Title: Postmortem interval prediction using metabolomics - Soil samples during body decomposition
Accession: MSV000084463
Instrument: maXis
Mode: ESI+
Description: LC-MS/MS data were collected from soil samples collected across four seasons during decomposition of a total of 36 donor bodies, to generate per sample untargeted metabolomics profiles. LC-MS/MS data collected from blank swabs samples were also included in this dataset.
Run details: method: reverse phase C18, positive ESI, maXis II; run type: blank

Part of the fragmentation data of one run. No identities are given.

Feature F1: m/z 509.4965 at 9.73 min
moz 282.279, abundance 100.0 | moz 254.250, abundance 86.8 | moz 281.300, abundance 34.3 | moz 299.289, abundance 24.7 | moz 226.218, abundance 23.2 | moz 253.258, abundance 23.0 | moz 227.219, abundance 22.5 | moz 310.317, abundance 22.3 | moz 310.272, abundance 21.8 | moz 283.290, abundance 17.1 | moz 283.268, abundance 15.4 | moz 266.196, abundance 15.1 | moz 185.157, abundance 14.3 | moz 271.282, abundance 14.0 | moz 271.210, abundance 13.2 | moz 255.257, abundance 12.7 | moz 271.260, abundance 11.4 | moz 272.267, abundance 10.9

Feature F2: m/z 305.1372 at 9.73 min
moz 193.017, abundance 100.0 | moz 305.137, abundance 89.6 | moz 165.029, abundance 21.0 | moz 194.003, abundance 16.1 | moz 192.848, abundance 9.4 | moz 283.096, abundance 8.2 | moz 197.119, abundance 4.9

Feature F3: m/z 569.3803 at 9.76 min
moz 569.381, abundance 100.0 | moz 299.127, abundance 4.8 | moz 257.104, abundance 4.5 | moz 413.225, abundance 4.5 | moz 231.172, abundance 4.1 | moz 457.279, abundance 4.0 | moz 326.263, abundance 3.9 | moz 457.251, abundance 3.9 | moz 494.653, abundance 3.9 | moz 154.128, abundance 3.6 | moz 284.295, abundance 2.9 | moz 567.573, abundance 2.7 | moz 354.317, abundance 2.2 | moz 283.275, abundance 2.1 | moz 321.055, abundance 1.7 | moz 396.840, abundance 1.7 | moz 410.465, abundance 1.7 | moz 498.233, abundance 1.2

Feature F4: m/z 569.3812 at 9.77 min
moz 569.377, abundance 100.0 | moz 457.228, abundance 4.4 | moz 283.258, abundance 3.3 | moz 265.194, abundance 3.0 | moz 567.467, abundance 2.8 | moz 243.174, abundance 2.7 | moz 258.286, abundance 2.7 | moz 310.326, abundance 2.7 | moz 566.481, abundance 2.6 | moz 230.141, abundance 2.5 | moz 402.094, abundance 2.3 | moz 566.582, abundance 2.1 | moz 457.163, abundance 1.5 | moz 565.845, abundance 1.4 | moz 564.556, abundance 0.9 | moz 222.013, abundance 0.7

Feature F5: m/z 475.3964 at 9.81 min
moz 475.398, abundance 100.0 | moz 171.018, abundance 18.2 | moz 223.121, abundance 16.7 | moz 239.111, abundance 15.9 | moz 165.057, abundance 12.4 | moz 337.107, abundance 11.8 | moz 156.998, abundance 11.3 | moz 203.108, abundance 10.5 | moz 155.029, abundance 9.8 | moz 221.107, abundance 9.4 | moz 152.988, abundance 8.6 | moz 240.103, abundance 8.2 | moz 155.011, abundance 7.3 | moz 275.171, abundance 6.8 | moz 136.983, abundance 6.4 | moz 473.341, abundance 5.6 | moz 121.000, abundance 5.3 | moz 122.019, abundance 5.3

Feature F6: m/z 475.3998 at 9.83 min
moz 475.400, abundance 100.0 | moz 171.016, abundance 29.5 | moz 153.004, abundance 18.0 | moz 473.442, abundance 13.5 | moz 391.307, abundance 13.0 | moz 223.119, abundance 12.2 | moz 221.090, abundance 10.0 | moz 253.130, abundance 7.7 | moz 223.071, abundance 6.5 | moz 472.426, abundance 6.5 | moz 121.015, abundance 6.0 | moz 137.009, abundance 6.0 | moz 173.020, abundance 6.0 | moz 393.297, abundance 5.8 | moz 242.123, abundance 5.7 | moz 158.137, abundance 5.6 | moz 113.002, abundance 5.5 | moz 165.062, abundance 5.3

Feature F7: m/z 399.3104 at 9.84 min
moz 245.145, abundance 100.0 | moz 345.206, abundance 90.0 | moz 338.096, abundance 85.0 | moz 325.206, abundance 80.0 | moz 339.105, abundance 65.0 | moz 379.295, abundance 60.0 | moz 368.023, abundance 33.3 | moz 257.178, abundance 31.7 | moz 165.195, abundance 26.7

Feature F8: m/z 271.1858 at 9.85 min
moz 271.185, abundance 100.0 | moz 218.130, abundance 15.5

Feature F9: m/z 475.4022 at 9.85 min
moz 475.403, abundance 100.0 | moz 170.999, abundance 29.3 | moz 337.110, abundance 27.2 | moz 171.016, abundance 24.4 | moz 121.014, abundance 23.9 | moz 172.004, abundance 20.1 | moz 473.415, abundance 20.1 | moz 239.104, abundance 18.8 | moz 173.021, abundance 14.2 | moz 392.307, abundance 13.2 | moz 454.970, abundance 13.2 | moz 295.070, abundance 12.7 | moz 458.409, abundance 12.2 | moz 155.016, abundance 12.0 | moz 251.048, abundance 11.7 | moz 165.050, abundance 11.2 | moz 403.240, abundance 11.2 | moz 224.110, abundance 10.9

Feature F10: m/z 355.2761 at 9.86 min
moz 355.279, abundance 100.0 | moz 131.081, abundance 21.7 | moz 213.079, abundance 18.1 | moz 338.343, abundance 16.8 | moz 184.176, abundance 14.1 | moz 234.088, abundance 11.5 | moz 223.064, abundance 10.5 | moz 227.753, abundance 7.9

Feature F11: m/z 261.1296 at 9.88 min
moz 261.134, abundance 100.0 | moz 261.108, abundance 65.1 | moz 260.115, abundance 32.9 | moz 260.018, abundance 11.6

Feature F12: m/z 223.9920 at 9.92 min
moz 200.971, abundance 100.0 | moz 184.989, abundance 24.2 | moz 199.939, abundance 20.2 | moz 142.967, abundance 18.7 | moz 201.256, abundance 12.1 | moz 138.982, abundance 11.6 | moz 199.063, abundance 8.1

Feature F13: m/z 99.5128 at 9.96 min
moz 88.006, abundance 100.0 | moz 74.940, abundance 44.3

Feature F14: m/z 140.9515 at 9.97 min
moz 131.973, abundance 100.0 | moz 90.950, abundance 37.4 | moz 106.946, abundance 31.7 | moz 113.963, abundance 28.1 | moz 133.948, abundance 27.0 | moz 98.945, abundance 24.5 | moz 95.975, abundance 22.3 | moz 97.974, abundance 21.6 | moz 118.938, abundance 20.9 | moz 132.967, abundance 18.7 | moz 129.980, abundance 18.0 | moz 113.930, abundance 17.6 | moz 128.955, abundance 17.6 | moz 106.917, abundance 16.6 | moz 117.967, abundance 16.6 | moz 114.032, abundance 13.3 | moz 115.979, abundance 13.3 | moz 130.984, abundance 13.3

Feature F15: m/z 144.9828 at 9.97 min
moz 144.986, abundance 100.0 | moz 121.967, abundance 63.6 | moz 134.960, abundance 47.9 | moz 103.952, abundance 39.8 | moz 115.962, abundance 38.4 | moz 135.967, abundance 36.4 | moz 126.975, abundance 26.9 | moz 119.974, abundance 23.5 | moz 121.916, abundance 22.8 | moz 133.977, abundance 21.4 | moz 84.960, abundance 19.0 | moz 84.933, abundance 16.7 | moz 118.963, abundance 16.7 | moz 76.934, abundance 14.3 | moz 117.987, abundance 14.3 | moz 117.963, abundance 13.9 | moz 131.965, abundance 11.9 | moz 123.966, abundance 10.9

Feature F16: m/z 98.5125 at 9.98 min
moz 87.004, abundance 100.0 | moz 97.010, abundance 19.4

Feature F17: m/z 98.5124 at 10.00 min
moz 96.012, abundance 100.0 | moz 87.006, abundance 79.2 | moz 90.920, abundance 45.8
